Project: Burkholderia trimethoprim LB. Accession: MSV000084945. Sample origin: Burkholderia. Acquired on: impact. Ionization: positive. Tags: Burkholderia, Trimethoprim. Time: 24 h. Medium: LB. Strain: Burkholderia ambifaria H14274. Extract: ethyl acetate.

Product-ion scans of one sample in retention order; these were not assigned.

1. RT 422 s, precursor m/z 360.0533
W (below 4%): 152.002 / 234.144 / 243.152 / 265.144 / 266.107 / 284.117 / 304.064 / 314.049 / 324.078 / 332.058
M (4-15%): 247.133 / 326.088
S (15-50%): 256.138 / 325.085
VS (above 50% of base peak): 360.053

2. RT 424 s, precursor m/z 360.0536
W (below 4%): 265.143 / 266.107 / 284.118 / 304.065 / 324.078 / 326.088
M (4-15%): 247.133
S (15-50%): 256.139 / 325.085
VS (above 50% of base peak): 360.054

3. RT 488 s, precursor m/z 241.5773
W (below 4%): 91.055 / 98.975 / 130.066 / 158.060 / 186.092 / 199.097
M (4-15%): 119.050 / 160.074 / 173.083 / 184.076 / 185.083 / 198.092
S (15-50%): 172.076
VS (above 50% of base peak): 159.068

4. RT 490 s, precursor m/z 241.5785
W (below 4%): 98.976 / 130.065 / 158.059 / 185.082 / 186.091 / 199.097
M (4-15%): 119.049 / 160.073 / 173.084 / 184.076 / 198.092
S (15-50%): 172.076
VS (above 50% of base peak): 159.068

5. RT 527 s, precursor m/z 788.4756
W (below 4%): 530.806
M (4-15%): 296.163 / 533.312 / 534.315
S (15-50%): 279.155
VS (above 50% of base peak): 278.151

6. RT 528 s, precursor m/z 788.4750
M (4-15%): 296.162 / 533.313 / 534.317
S (15-50%): 279.155
VS (above 50% of base peak): 278.151

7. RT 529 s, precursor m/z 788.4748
W (below 4%): 296.162
M (4-15%): 533.312 / 534.317
S (15-50%): 279.155
VS (above 50% of base peak): 278.152

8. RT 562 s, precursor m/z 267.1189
W (below 4%): 130.065 / 185.083
M (4-15%): 158.060 / 160.076 / 173.083 / 184.076 / 186.091 / 198.091 / 199.099
S (15-50%): 172.076
VS (above 50% of base peak): 159.068

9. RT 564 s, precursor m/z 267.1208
W (below 4%): 130.065
M (4-15%): 119.050 / 158.060 / 160.076 / 173.084 / 185.084 / 186.091 / 198.092 / 199.101
S (15-50%): 172.076 / 184.076
VS (above 50% of base peak): 159.068

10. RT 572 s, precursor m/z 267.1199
W (below 4%): 130.064 / 200.108
M (4-15%): 158.060 / 160.076 / 173.084 / 184.076 / 185.084 / 186.091 / 198.092 / 199.099
S (15-50%): 172.076
VS (above 50% of base peak): 159.068

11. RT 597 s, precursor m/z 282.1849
W (below 4%): 174.088 / 186.092 / 212.106 / 225.112
M (4-15%): 144.080 / 172.075 / 184.075 / 196.076 / 198.091 / 210.091 / 211.099 / 224.108 / 238.122
S (15-50%): 173.084 / 197.084
VS (above 50% of base peak): 282.186

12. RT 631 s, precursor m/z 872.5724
M (4-15%): 324.194 / 590.378
S (15-50%): 307.186 / 589.375
VS (above 50% of base peak): 306.183
